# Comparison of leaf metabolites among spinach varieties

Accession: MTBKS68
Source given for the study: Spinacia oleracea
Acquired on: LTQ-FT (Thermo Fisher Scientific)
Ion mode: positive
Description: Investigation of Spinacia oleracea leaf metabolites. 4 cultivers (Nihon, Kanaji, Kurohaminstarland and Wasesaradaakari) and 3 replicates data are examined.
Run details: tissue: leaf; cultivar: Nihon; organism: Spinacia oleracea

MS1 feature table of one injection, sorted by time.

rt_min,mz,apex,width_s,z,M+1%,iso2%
14.23,376.029,1.5e4,69,-,-,-
14.23,189.018,4.7e3,24,-,-,-
14.26,460.193,1.5e4,12,-,-,-
14.26,433.127,1.0e4,20,-,-,-
14.26,380.024,5.3e3,10,-,-,-
14.29,566.153,1.2e4,7,-,-,-
14.29,405.208,7.5e3,35,-,-,-
14.32,224.185,1.4e4,26,-,-,-
14.32,607.263,1.0e4,20,-,-,-
14.38,294.264,1.0e4,25,-,-,-
14.38,304.640,9.0e3,52,-,-,-
14.45,460.193,3.3e4,8,-,-,-
14.45,1495.711,1.5e4,57,-,-,-
14.48,381.035,1.4e4,19,-,-,-
14.51,414.284,3.8e4,7,-,-,-
14.51,377.041,3.8e4,19,-,-,-
14.51,236.184,2.8e4,23,-,-,-
14.51,698.334,1.0e4,17,-,-,-
14.54,166.087,4.7e4,5,-,-,-
14.54,376.042,1.6e4,56,-,-,-
14.54,609.261,1.4e4,101,-,-,-
14.54,612.207,1.3e4,67,-,-,-
14.54,304.641,1.2e4,11,-,-,-
14.57,142.097,1.4e4,46,-,-,-
14.57,753.066,8.3e3,18,-,-,-
14.64,651.051,1.9e4,6,-,-,-
14.67,651.451,2.9e4,8,-,-,-
14.67,224.185,1.1e4,18,-,-,-
14.70,384.114,2.6e4,17,-,-,-
14.70,539.623,1.1e4,10,-,-,-
14.73,811.917,2.0e4,18,-,-,-
14.73,380.036,4.1e3,18,-,-,-
14.73,376.045,3.5e3,12,-,-,-
14.77,266.232,4.6e4,52,-,-,-
14.82,469.353,1.5e4,39,-,-,-
14.82,198.185,1.1e4,19,-,-,-
14.82,324.206,7.4e3,11,-,-,-
14.85,379.038,2.3e4,14,-,-,-
14.85,249.206,1.7e4,12,-,-,-
14.85,195.087,8.9e3,77,-,-,-
14.85,394.341,8.6e3,11,-,-,-
14.85,189.017,5.4e3,25,-,-,-
14.88,236.184,2.2e4,16,-,-,-
14.91,1119.767,3.9e3,16,-,-,-
14.94,266.233,3.7e4,7,-,-,-
14.94,637.043,2.2e4,7,-,-,-
14.94,470.357,8.9e3,84,-,-,-
14.94,188.018,7.0e3,28,-,-,-
14.94,266.228,6.1e3,30,-,-,-
14.97,220.118,2.4e4,14,-,-,-
14.97,142.097,1.4e4,25,-,-,-
14.97,143.118,1.1e4,25,-,-,-
14.97,516.229,1.0e4,23,-,-,-
15.05,746.234,2.5e4,12,1,55,-
15.05,224.185,1.6e4,17,-,-,-
15.05,729.207,1.4e4,10,-,-,-
15.05,551.350,9.2e3,12,-,-,-
15.08,536.197,1.5e4,18,-,-,-
15.08,391.284,1.3e4,156,-,-,-
15.08,540.932,3.9e3,16,-,-,-
15.12,249.206,1.6e4,23,-,-,-
15.12,541.280,1.3e4,25,-,-,-
15.15,142.097,1.3e4,13,-,-,-
15.15,198.185,1.3e4,25,-,-,-
15.15,553.260,9.4e3,8,-,-,-
15.18,612.228,1.4e4,21,-,-,-
15.18,316.085,9.2e3,8,-,-,-
15.21,1139.649,1.1e4,11,-,-,-
15.21,267.236,8.1e3,25,-,-,-
15.24,269.813,6.8e3,11,-,-,-
15.24,610.264,4.6e3,34,-,-,-
15.24,189.018,3.8e3,18,-,-,-
15.32,359.752,9.6e3,23,-,-,-
15.32,1140.653,7.9e3,46,-,-,-
15.35,394.343,1.1e4,38,-,-,-
15.35,235.182,8.5e3,10,-,-,-
15.35,810.951,5.4e3,25,-,-,-
15.38,199.107,2.5e4,11,-,-,-
15.38,158.081,2.3e4,9,-,-,-
15.38,315.155,2.1e4,7,-,-,-
15.38,621.276,1.2e4,25,-,-,-
15.38,460.090,1.1e4,17,-,-,-
15.38,766.354,1.0e4,21,-,-,-
15.38,380.023,4.6e3,30,-,-,-
15.38,236.185,3.7e3,18,-,-,-
15.44,158.081,3.0e4,5,-,-,-
15.44,199.108,2.8e4,8,-,-,-
15.44,539.627,9.6e3,34,-,-,-
15.47,541.280,1.0e4,38,-,-,-
15.52,377.041,4.1e4,26,-,-,-
15.52,434.724,2.6e4,12,2,27,-
15.52,236.184,2.4e4,28,-,-,-
15.52,376.042,1.6e4,17,-,-,-
15.52,359.749,9.7e3,58,-,-,-
15.52,269.810,9.0e3,12,-,-,-
15.58,266.232,4.5e4,18,1,12,-
15.58,249.206,1.8e4,44,-,-,-
15.58,609.262,1.3e4,18,-,-,-
15.61,377.042,2.8e4,7,-,-,-
15.67,539.616,9.6e3,28,-,-,-
